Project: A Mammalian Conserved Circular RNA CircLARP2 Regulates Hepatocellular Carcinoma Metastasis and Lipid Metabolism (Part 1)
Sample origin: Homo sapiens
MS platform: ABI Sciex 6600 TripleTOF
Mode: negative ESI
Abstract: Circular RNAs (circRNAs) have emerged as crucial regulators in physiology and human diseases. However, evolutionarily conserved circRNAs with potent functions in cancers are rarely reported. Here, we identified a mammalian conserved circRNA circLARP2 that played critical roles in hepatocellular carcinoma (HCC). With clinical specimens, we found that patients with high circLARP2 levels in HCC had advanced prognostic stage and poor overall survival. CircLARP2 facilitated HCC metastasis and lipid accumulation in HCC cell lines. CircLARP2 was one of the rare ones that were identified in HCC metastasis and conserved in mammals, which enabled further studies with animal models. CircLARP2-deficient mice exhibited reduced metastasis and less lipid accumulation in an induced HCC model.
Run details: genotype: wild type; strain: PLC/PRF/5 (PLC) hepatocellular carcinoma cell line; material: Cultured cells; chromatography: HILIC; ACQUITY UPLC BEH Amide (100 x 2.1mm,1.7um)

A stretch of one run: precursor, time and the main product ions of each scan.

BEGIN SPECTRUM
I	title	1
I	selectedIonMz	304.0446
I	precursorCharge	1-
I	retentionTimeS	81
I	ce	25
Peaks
304.0448 1000
174.9563 47
217.0156 24
155.1252 19
235.9273 17
293.1101 17
283.0132 16
123.8766 16
END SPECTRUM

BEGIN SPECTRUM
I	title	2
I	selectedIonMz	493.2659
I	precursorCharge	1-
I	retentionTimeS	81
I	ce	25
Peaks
493.2626 1000
288.9363 180
174.9555 116
257.9690 66
447.2378 65
236.8309 64
95.0857 56
END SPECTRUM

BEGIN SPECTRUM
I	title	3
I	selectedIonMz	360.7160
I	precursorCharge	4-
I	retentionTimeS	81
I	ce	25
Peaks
293.1803 1000
360.7165 515
157.0113 243
292.9303 70
166.9240 54
1382.6938 46
164.9280 40
1372.4578 38
762.5941 37
156.8952 35
416.6040 33
1111.4778 32
89.0237 32
140.7445 31
523.0622 31
114.4496 30
141.6523 30
94.0708 30
148.3584 30
112.1509 29
101.4547 29
END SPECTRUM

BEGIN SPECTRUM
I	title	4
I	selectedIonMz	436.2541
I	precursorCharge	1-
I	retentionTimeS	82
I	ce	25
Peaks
436.2557 1000
174.9556 162
164.9274 150
341.7673 123
108.1275 118
330.9229 113
235.8833 112
END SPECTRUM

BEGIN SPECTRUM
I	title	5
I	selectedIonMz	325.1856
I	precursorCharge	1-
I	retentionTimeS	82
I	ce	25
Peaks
325.1855 1000
189.0078 10
215.0326 8
174.9559 8
144.9037 6
104.9532 6
144.9587 6
188.9491 5
END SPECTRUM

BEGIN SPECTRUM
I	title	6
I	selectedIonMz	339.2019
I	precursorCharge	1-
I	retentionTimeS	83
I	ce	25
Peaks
339.2011 1000
271.2279 59
186.9302 39
139.0386 31
301.9500 30
287.1457 29
309.1832 28
203.0870 25
END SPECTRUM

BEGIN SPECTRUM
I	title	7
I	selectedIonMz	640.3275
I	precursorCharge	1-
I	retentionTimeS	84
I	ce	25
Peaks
327.2336 1000
580.3105 483
283.2449 390
270.0761 199
168.0430 168
242.9437 115
164.9281 112
301.9380 104
293.9933 99
END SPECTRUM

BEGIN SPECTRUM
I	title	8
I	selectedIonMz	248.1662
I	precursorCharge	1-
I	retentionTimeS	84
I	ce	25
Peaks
248.1665 1000
220.1711 855
112.9850 754
180.0664 229
202.0039 172
180.9111 78
146.9611 68
202.0484 65
180.9242 56
180.0351 33
154.9739 33
180.9727 30
118.0500 30
226.7578 22
END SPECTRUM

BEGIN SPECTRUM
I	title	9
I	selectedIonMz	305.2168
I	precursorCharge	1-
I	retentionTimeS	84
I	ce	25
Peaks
174.9560 1000
305.2166 260
146.9609 173
248.9246 16
276.9204 12
158.9771 11
END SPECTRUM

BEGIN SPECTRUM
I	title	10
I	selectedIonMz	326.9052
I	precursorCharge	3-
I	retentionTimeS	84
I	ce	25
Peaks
174.9560 1000
146.9383 605
190.9283 506
283.2448 126
146.9604 99
242.9420 84
102.9477 81
808.9062 71
108.4052 65
682.3268 57
END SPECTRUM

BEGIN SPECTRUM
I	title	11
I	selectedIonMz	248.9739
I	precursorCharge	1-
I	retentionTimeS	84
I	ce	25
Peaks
248.9740 1000
112.9850 693
180.9122 106
180.9236 49
221.1745 29
180.9736 22
136.9095 19
164.9270 12
154.9727 10
181.0695 10
198.9222 10
136.9311 8
END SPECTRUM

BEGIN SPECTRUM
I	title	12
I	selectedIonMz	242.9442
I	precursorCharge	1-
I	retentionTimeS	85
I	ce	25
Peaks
174.9560 1000
146.9608 276
148.9565 15
END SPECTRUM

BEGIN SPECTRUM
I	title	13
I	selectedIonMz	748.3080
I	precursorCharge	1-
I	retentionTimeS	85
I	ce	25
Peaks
112.9849 1000
180.9727 104
217.9440 66
563.8468 58
END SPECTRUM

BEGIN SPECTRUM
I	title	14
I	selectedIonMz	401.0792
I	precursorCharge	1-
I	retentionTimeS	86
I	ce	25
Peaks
331.1114 1000
112.9848 735
357.0908 595
313.0995 340
248.9074 126
123.8685 125
103.0292 107
146.8911 97
END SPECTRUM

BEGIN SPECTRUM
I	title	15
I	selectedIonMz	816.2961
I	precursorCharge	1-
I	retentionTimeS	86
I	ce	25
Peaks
112.9849 1000
241.9367 130
609.6360 125
322.9543 124
157.0132 113
END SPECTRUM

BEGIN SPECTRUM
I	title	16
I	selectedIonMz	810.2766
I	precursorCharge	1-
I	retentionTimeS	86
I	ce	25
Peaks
174.9552 1000
112.9848 304
771.5968 116
371.9971 114
662.1488 112
604.5779 110
109.1250 109
244.8831 104
89.9816 89
END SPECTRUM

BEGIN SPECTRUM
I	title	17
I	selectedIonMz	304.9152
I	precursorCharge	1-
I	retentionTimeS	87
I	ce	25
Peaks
174.9559 1000
146.9608 179
304.9142 30
248.9247 12
276.9211 12
END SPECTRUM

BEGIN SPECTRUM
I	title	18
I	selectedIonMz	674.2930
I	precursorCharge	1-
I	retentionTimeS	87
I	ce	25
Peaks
112.9850 1000
213.7637 227
540.3389 67
301.9467 67
221.0027 62
93.0719 58
END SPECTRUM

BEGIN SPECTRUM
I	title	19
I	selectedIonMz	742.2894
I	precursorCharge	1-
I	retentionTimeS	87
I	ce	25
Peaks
174.9559 1000
112.9850 826
214.0897 192
214.1128 181
180.9728 170
146.9615 163
89.9013 90
356.0912 89
END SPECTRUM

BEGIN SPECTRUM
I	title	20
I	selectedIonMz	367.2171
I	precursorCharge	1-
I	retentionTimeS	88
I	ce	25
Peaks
367.2177 1000
214.8308 76
214.8113 53
152.1619 44
END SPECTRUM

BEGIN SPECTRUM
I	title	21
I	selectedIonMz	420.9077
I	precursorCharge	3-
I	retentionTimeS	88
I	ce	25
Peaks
253.2186 1000
216.9444 836
284.9333 715
213.9530 543
425.5243 264
213.0191 243
200.4724 234
354.2748 232
93.4315 230
94.6735 220
136.5846 211
196.4281 208
212.6925 195
END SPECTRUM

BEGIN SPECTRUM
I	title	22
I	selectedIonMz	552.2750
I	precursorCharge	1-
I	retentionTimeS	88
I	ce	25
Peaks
327.2344 1000
283.2442 556
224.0697 265
242.0459 122
140.0115 119
229.1969 103
242.0820 73
78.9582 59
196.0375 53
168.0433 42
177.1654 32
249.1885 30
152.9964 21
191.1808 17
107.0864 16
224.0937 15
175.1505 11
117.0708 11
121.1016 11
135.1184 11
297.2244 10
END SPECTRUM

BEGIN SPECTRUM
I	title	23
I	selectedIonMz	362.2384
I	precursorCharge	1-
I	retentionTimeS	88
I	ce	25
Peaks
362.2387 1000
158.9777 44
164.9268 37
226.9667 34
294.8841 18
87.0183 14
172.9413 13
END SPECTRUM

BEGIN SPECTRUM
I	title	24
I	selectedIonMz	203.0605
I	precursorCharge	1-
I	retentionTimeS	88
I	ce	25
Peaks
161.0130 1000
203.0609 252
156.9989 111
118.9654 80
114.9380 75
158.9973 47
184.9503 34
175.0658 30
115.9200 27
116.9280 20
146.9605 20
END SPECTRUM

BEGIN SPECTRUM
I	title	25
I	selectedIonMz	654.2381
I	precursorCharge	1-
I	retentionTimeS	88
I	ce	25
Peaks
608.2352 1000
298.0012 556
196.0385 244
301.9034 219
447.1645 154
279.9908 138
649.1749 117
164.9267 117
END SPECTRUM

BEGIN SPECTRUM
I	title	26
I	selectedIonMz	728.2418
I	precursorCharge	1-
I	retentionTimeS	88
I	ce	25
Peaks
524.2794 1000
327.2346 473
592.2579 296
283.2462 170
176.1661 153
END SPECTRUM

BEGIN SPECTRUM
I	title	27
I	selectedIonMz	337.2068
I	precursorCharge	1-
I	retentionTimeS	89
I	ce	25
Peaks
337.2069 1000
96.9594 16
132.9787 9
200.9672 8
206.9724 7
END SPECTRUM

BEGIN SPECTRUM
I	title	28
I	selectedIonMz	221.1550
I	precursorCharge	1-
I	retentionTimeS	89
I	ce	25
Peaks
221.1550 1000
154.0615 76
213.8303 58
177.0348 46
184.8757 30
END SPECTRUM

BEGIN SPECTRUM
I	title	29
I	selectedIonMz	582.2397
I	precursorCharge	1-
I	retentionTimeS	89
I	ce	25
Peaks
327.2353 1000
524.2786 684
283.2449 386
214.1090 361
582.2416 311
174.9558 206
196.0392 196
242.9439 115
139.1136 104
END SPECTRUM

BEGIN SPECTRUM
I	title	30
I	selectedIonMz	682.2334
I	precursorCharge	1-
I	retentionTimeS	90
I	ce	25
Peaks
112.9847 1000
682.2396 713
325.9975 515
608.2331 462
196.0378 458
298.0016 319
457.1944 214
453.6508 170
146.8665 168
174.9564 166
189.8357 166
223.9653 158
532.5522 154
382.2547 146
464.2357 135
END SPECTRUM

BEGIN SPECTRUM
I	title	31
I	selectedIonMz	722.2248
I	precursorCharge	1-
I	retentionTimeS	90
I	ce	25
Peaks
608.2320 1000
325.9984 354
457.1931 229
112.9852 175
174.9557 155
196.0390 152
304.0815 136
248.7856 122
156.8841 120
236.9489 114
255.7810 107
287.3611 105
END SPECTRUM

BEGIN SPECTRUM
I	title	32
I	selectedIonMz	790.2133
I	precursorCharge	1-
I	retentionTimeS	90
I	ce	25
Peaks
608.2388 1000
526.5822 393
301.7357 383
607.1111 368
151.9825 355
362.8224 350
273.1677 323
472.9000 318
512.2643 316
78.9373 295
END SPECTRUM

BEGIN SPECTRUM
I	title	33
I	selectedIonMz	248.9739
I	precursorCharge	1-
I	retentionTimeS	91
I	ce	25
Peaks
248.9741 1000
112.9849 547
180.9120 75
180.9235 40
214.2009 16
136.9093 15
180.9723 14
136.9318 10
214.2235 10
154.9737 7
135.9121 7
END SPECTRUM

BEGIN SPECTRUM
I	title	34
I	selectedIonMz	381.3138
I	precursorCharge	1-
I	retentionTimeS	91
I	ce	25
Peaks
381.3139 1000
181.3804 49
342.8142 46
END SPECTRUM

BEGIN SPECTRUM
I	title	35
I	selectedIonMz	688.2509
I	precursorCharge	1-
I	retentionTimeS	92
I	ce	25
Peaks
552.2782 1000
214.1011 897
327.2353 890
242.0438 488
651.8280 448
472.5124 446
121.0005 367
END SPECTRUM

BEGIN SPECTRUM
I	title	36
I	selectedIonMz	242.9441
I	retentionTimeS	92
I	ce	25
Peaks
174.9560 1000
146.9608 238
END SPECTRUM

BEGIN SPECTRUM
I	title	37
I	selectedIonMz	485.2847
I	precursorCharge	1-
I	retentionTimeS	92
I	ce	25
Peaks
485.2848 1000
213.8029 9
END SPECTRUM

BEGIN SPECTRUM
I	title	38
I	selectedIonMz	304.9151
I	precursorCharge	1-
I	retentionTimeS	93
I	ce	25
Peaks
174.9560 1000
146.9609 158
304.9156 36
248.9242 13
276.9204 11
END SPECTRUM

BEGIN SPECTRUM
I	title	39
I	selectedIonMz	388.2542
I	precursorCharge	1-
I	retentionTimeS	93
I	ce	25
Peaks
388.2543 1000
174.9559 7
214.0735 5
END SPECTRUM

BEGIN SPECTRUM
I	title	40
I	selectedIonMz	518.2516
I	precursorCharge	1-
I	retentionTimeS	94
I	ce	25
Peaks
253.2186 1000
450.2637 664
472.2066 586
215.8786 123
196.0386 111
510.7035 81
END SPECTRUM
